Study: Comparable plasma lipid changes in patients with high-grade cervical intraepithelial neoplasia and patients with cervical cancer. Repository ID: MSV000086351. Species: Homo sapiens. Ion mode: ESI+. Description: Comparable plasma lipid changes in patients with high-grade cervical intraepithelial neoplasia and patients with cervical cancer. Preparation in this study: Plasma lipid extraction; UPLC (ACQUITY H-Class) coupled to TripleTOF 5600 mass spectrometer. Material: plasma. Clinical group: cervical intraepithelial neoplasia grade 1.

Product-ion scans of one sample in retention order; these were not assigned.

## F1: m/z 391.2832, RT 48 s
113.1324 = 9
113.1459 = 9
149.0179 = 50
149.0213 = 100
149.0282 = 59
167.0273 = 9
167.0328 = 23
167.0383 = 14
261.1405 = 9
279.1563 = 27
279.1634 = 18
391.2852 = 64

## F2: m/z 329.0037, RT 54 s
98.9797 = 8
98.9868 = 12
174.9845 = 8
174.9901 = 27
175.0014 = 12
176.9882 = 19
250.9941 = 12
252.9903 = 15
252.9948 = 27
253.0015 = 19
329.0036 = 100

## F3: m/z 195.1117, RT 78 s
67.0358 = 8
82.0643 = 8
89.0561 = 25
89.0641 = 16
107.0706 = 8
133.0829 = 16
177.1270 = 8
178.0910 = 8
195.1115 = 25
195.1154 = 100

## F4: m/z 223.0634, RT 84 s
63.0537 = 5
149.0176 = 11
149.0228 = 17
149.0297 = 17
162.9853 = 11
178.9954 = 11
207.0288 = 67
207.0329 = 67
207.0369 = 55
223.0627 = 100

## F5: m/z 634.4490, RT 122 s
133.0847 = 4
175.1078 = 4
177.1103 = 4
312.0046 = 4
410.8990 = 4
466.7994 = 4
467.1963 = 4
510.7378 = 4
519.3182 = 4
528.9086 = 4
549.1704 = 4
576.7310 = 4
590.1978 = 4
590.8433 = 4
599.1144 = 4
615.5067 = 4
617.4151 = 4
634.4492 = 100

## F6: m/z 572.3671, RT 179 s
89.0562 = 4
523.3503 = 4
529.0026 = 4
542.3278 = 4
572.3652 = 100
572.3720 = 59

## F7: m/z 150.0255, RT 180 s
72.0437 = 3
88.0193 = 3
88.0777 = 3
94.0360 = 3
106.0352 = 3
108.0745 = 3
121.0398 = 3
122.0257 = 3
122.0335 = 6
122.0476 = 3
150.0250 = 100
150.0284 = 57

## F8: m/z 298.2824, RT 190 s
139.1153 = 10
248.2458 = 16
256.9538 = 10
256.9628 = 26
256.9696 = 10
256.9946 = 5
265.1350 = 5
266.2497 = 16
266.2566 = 21
298.2826 = 100

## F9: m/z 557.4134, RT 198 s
89.0603 = 5
295.6967 = 10
436.7834 = 10
548.8881 = 10
548.8981 = 25
557.4116 = 100
557.4182 = 80

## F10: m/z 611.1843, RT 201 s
238.1922 = 5
355.0742 = 9
356.0546 = 9
372.1052 = 5
451.3518 = 5
462.8972 = 5
490.7914 = 5
506.8878 = 5
506.9705 = 5
522.9628 = 5
609.3040 = 9
611.1818 = 95
611.1888 = 100

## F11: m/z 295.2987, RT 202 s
109.1006 = 11
161.1309 = 11
245.2253 = 17
263.2221 = 11
263.2381 = 22
277.1790 = 11
277.2848 = 17
295.2984 = 100

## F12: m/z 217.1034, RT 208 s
55.0680 = 6
98.9756 = 31
156.9814 = 12
157.0309 = 12
158.0027 = 12
158.0080 = 31
158.0116 = 88
217.1001 = 88
217.1042 = 100

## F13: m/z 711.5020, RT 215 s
136.1568 = 3
702.9965 = 7
711.5071 = 100

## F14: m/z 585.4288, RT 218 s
59.0600 = 7
541.2493 = 7
567.4073 = 13
567.4747 = 7
567.8517 = 7
568.3299 = 7
568.4444 = 7
583.5984 = 7
585.4260 = 80
585.4362 = 100

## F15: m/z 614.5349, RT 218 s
281.2470 = 33
281.2542 = 51
299.2671 = 33
317.2549 = 51
317.2650 = 100
317.2725 = 100
317.2826 = 51
561.8443 = 33
597.4624 = 33
597.5107 = 33
614.5325 = 67

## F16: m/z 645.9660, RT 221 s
637.4495 = 7
637.4602 = 11
644.0086 = 8
645.9570 = 80
645.9678 = 100

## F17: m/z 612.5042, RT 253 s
595.4724 = 5
595.4862 = 11
610.5961 = 8
612.5073 = 100

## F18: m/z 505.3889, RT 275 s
85.1013 = 4
177.1104 = 9
496.8668 = 32
496.8763 = 18
497.3614 = 9
503.3029 = 9
505.3875 = 100
505.3939 = 59

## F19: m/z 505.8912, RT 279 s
177.1045 = 10
488.8615 = 10
497.3608 = 10
497.3702 = 25
497.3797 = 45
497.3860 = 30
497.3923 = 20
505.8889 = 100
505.8984 = 85

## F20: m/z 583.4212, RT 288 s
59.0613 = 2
374.9533 = 2
376.2787 = 2
411.0480 = 2
429.2634 = 2
463.2834 = 2
477.9864 = 2
494.5830 = 2
496.2938 = 2
498.9286 = 2
583.4210 = 100
583.4278 = 76

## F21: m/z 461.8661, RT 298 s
341.0206 = 25
429.0851 = 33
445.1034 = 50
445.1093 = 67
445.1183 = 100
445.1272 = 67
453.3505 = 33
453.3595 = 33
461.8676 = 83

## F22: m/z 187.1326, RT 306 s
55.0615 = 32
56.0535 = 32
88.0180 = 65
88.0246 = 100
101.0568 = 32
104.9917 = 65
128.0718 = 65
145.0909 = 100
145.1113 = 65
169.9653 = 65
184.9285 = 32

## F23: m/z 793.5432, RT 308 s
523.8540 = 4
793.5494 = 100

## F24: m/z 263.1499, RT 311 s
104.9904 = 100
132.1394 = 100
263.1467 = 65

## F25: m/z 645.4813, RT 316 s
341.7722 = 5
406.7965 = 5
585.0636 = 5
585.3131 = 5
645.4719 = 100
645.4899 = 57

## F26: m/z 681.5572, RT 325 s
133.0929 = 3
681.5493 = 100
681.5603 = 67

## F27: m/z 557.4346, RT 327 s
58.8897 = 5
149.0196 = 5
495.7904 = 5
495.9477 = 5
497.4434 = 5
499.6738 = 5
513.1579 = 5
516.1323 = 5
557.4392 = 100

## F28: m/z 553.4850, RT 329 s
71.0863 = 4
536.4415 = 12
536.4514 = 16
536.4612 = 12
536.4742 = 12
553.4767 = 84
553.4833 = 81
553.4900 = 100

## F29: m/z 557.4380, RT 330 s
127.1493 = 5
548.8953 = 17
557.4354 = 100
557.4454 = 78

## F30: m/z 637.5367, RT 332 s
637.2746 = 20
637.4423 = 40
637.4529 = 70
637.4636 = 80
637.4708 = 84
637.4779 = 40
637.4886 = 36
637.4993 = 45
637.5172 = 67
637.5278 = 100
637.5386 = 91
637.5493 = 71
637.5564 = 20
637.5635 = 30
637.9525 = 34
637.9667 = 34

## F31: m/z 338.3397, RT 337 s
59.0633 = 9
59.0676 = 9
303.2967 = 6
303.3065 = 14
321.3098 = 9
338.3386 = 91
338.3438 = 100

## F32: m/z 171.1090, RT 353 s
55.0574 = 32
72.0461 = 100
89.0669 = 100

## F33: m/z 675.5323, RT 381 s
184.0665 = 5
184.0703 = 16
263.1532 = 5
546.8808 = 5
551.7188 = 5
569.9337 = 5
569.9977 = 5
571.8038 = 5
615.9056 = 5
629.0328 = 5
631.2672 = 5
631.8851 = 5
631.9525 = 5
632.1763 = 5
633.0648 = 5
644.5455 = 5
675.5316 = 100

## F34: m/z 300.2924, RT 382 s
133.0844 = 10
177.1155 = 16
214.9480 = 10
283.1618 = 37
283.1690 = 100
283.1761 = 58
283.1809 = 47
300.2889 = 10

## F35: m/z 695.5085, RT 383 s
184.0798 = 5
673.5540 = 9
695.5038 = 81
695.5112 = 100

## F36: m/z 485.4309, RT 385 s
58.9047 = 4
59.0599 = 8
59.0653 = 12
59.0729 = 8
485.4286 = 66
485.4348 = 100

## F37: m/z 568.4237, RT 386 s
88.1160 = 5
476.3506 = 10
568.4175 = 45
568.4243 = 100
568.4310 = 70

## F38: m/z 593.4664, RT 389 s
584.9212 = 14
593.4642 = 95
593.4745 = 100

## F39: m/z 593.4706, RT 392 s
125.1339 = 6
591.5919 = 13
593.4662 = 100

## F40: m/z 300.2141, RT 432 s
133.0846 = 8
177.1214 = 8
282.2928 = 8
283.1647 = 42
283.1694 = 54
283.1766 = 100
283.1837 = 29

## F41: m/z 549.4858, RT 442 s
59.0631 = 4
532.4125 = 8
540.8962 = 8
549.4835 = 100
549.4901 = 72

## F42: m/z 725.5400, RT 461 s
281.0433 = 3
725.5338 = 100
725.5413 = 67
725.5490 = 76

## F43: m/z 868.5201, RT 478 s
144.9377 = 5
807.5372 = 17
807.5894 = 17
868.5150 = 100

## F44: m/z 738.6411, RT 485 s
597.4939 = 22
738.6389 = 86
738.6465 = 100

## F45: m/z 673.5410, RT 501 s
88.1112 = 5
441.3227 = 5
523.2441 = 5
523.8196 = 5
549.8230 = 5
569.2162 = 5
586.4351 = 5
590.2116 = 5
595.9785 = 5
599.7476 = 5
615.1038 = 5
629.2321 = 5
633.0087 = 5
638.4663 = 5
642.6824 = 10
673.5363 = 100
673.5509 = 60

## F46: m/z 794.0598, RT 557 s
782.5412 = 32
782.5531 = 39
782.5649 = 52
782.5728 = 61
783.5494 = 42
783.5652 = 100
783.5771 = 74
794.0610 = 95
794.0690 = 69

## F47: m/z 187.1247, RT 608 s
55.0252 = 5
83.0868 = 10
88.0209 = 10
104.9906 = 10
142.0692 = 10
145.0946 = 10
145.0997 = 20
169.9692 = 10
187.1236 = 100

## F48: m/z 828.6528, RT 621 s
769.5898 = 20
770.5739 = 45
770.5856 = 73
770.5935 = 100
770.6013 = 63
770.6210 = 30
770.6288 = 21
828.6476 = 63
828.6638 = 45

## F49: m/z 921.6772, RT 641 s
834.5665 = 24
834.5746 = 38
834.5910 = 62
834.6033 = 52
834.6196 = 34
834.6318 = 29
921.6714 = 72
921.6887 = 100

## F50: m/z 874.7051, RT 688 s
786.5836 = 22
786.5955 = 22
787.5627 = 36
787.5706 = 45
787.5865 = 91
787.5984 = 100
787.6103 = 50
787.6182 = 50
787.6262 = 23
874.6921 = 27
874.7004 = 44
874.7088 = 36

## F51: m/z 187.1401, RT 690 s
83.0867 = 65
85.9677 = 32
88.0248 = 32
104.9876 = 32
104.9919 = 100
111.0740 = 32
124.9967 = 32
127.0443 = 32
127.0841 = 32
127.9537 = 32
145.1012 = 65
169.1172 = 32

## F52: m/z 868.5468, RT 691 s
810.5900 = 40
810.5981 = 49
810.6061 = 58
868.5424 = 100
868.5549 = 46

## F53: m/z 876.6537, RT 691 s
818.5703 = 20
818.5865 = 35
818.6027 = 39
818.6188 = 39
876.6518 = 84
876.6643 = 100

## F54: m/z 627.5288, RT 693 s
247.1832 = 6
269.2323 = 6
316.3621 = 6
341.2995 = 6
351.3725 = 6
507.3011 = 6
523.3342 = 6
546.3361 = 6
568.2117 = 6
569.3574 = 6
618.8057 = 6
627.5280 = 100
627.5350 = 88

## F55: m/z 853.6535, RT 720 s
795.5707 = 17
795.5826 = 51
795.5945 = 68
795.6025 = 68
795.6105 = 68
795.6224 = 43
795.6304 = 30
853.6494 = 65
853.6576 = 100

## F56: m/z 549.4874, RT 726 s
59.0722 = 6
540.8932 = 11
549.4838 = 100
549.4904 = 71

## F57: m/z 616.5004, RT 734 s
88.1096 = 4
487.9469 = 4
512.9142 = 4
599.4495 = 4
616.4951 = 66
616.5021 = 100

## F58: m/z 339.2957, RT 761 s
59.0599 = 9
256.1434 = 9
339.2920 = 100
339.2998 = 19

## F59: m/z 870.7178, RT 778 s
812.6290 = 28
812.6411 = 43
812.6491 = 47
812.6572 = 100
812.6693 = 76
812.6773 = 67
812.6854 = 66
812.6974 = 43
870.7115 = 67
870.7240 = 78

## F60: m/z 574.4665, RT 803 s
59.0621 = 19
59.0697 = 25
426.8972 = 6
431.0086 = 6
453.9087 = 6
489.3326 = 6
514.1619 = 6
514.1907 = 6
572.6851 = 12
574.4583 = 100
574.4650 = 100

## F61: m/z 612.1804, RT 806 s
59.0646 = 6
355.0634 = 12
356.0705 = 12
612.1806 = 100

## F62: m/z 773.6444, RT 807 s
184.0727 = 9
632.5641 = 9
771.2026 = 9
773.6371 = 64
773.6489 = 100

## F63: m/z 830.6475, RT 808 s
151.0286 = 7
385.2769 = 7
501.6901 = 7
563.0164 = 7
708.8166 = 7
725.0001 = 7
739.1905 = 7
746.2986 = 7
768.7750 = 7
768.8455 = 7
784.4971 = 7
786.7465 = 7
787.1508 = 7
799.7589 = 7
830.6380 = 72
830.6502 = 100
830.6584 = 71

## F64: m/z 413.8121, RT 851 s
88.1096 = 6
404.3094 = 6
413.8108 = 100

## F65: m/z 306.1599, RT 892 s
57.0717 = 4
111.1202 = 4
200.0708 = 4
202.1265 = 4
219.1719 = 4
220.9451 = 4
220.9682 = 9
221.0039 = 4
222.9785 = 4
306.1572 = 100

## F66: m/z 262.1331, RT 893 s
64.0213 = 5
71.0900 = 5
89.1191 = 5
95.0390 = 5
104.0112 = 5
104.9904 = 5
114.0585 = 5
123.0064 = 5
127.1112 = 5
143.0306 = 5
143.1067 = 5
157.9866 = 5
158.0186 = 5
159.0308 = 5
262.1303 = 55
262.1326 = 100
262.1349 = 45
262.1371 = 85

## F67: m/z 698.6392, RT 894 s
59.0622 = 3
467.3973 = 7
698.6331 = 86
698.6406 = 96
698.6481 = 100

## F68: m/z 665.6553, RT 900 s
647.6376 = 61
647.6592 = 98
647.6807 = 25
665.6457 = 82
665.6530 = 100
665.6603 = 99

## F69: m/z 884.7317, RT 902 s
150.9730 = 6
573.4943 = 12
867.6948 = 12
884.7374 = 100

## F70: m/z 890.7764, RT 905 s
873.7541 = 9
890.7631 = 100
890.7715 = 97

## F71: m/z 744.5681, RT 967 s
686.7371 = 9
744.5623 = 100
744.5739 = 86

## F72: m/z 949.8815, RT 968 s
949.7045 = 29
949.7219 = 32
949.7306 = 27
949.7437 = 29
949.7567 = 10
949.8046 = 10
949.8264 = 19
949.8351 = 19
949.8525 = 35
949.8699 = 68
949.8787 = 100
949.8873 = 98
949.9004 = 66
949.9309 = 29
949.9396 = 21

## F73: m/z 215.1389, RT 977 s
59.0600 = 61
59.0643 = 100
127.0887 = 39
127.1142 = 20
131.0809 = 20
139.0188 = 20
156.9475 = 80
157.0324 = 39
159.0965 = 20
173.1222 = 39
197.1458 = 39

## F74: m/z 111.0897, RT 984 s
55.0217 = 14
55.0531 = 14
56.0525 = 14
65.0427 = 14
68.0577 = 14
69.0685 = 14
69.0744 = 44
70.0643 = 14
82.0683 = 14
83.0607 = 28
83.0645 = 28
91.0527 = 14
93.0439 = 14
94.0661 = 14
96.0692 = 14
111.0887 = 100
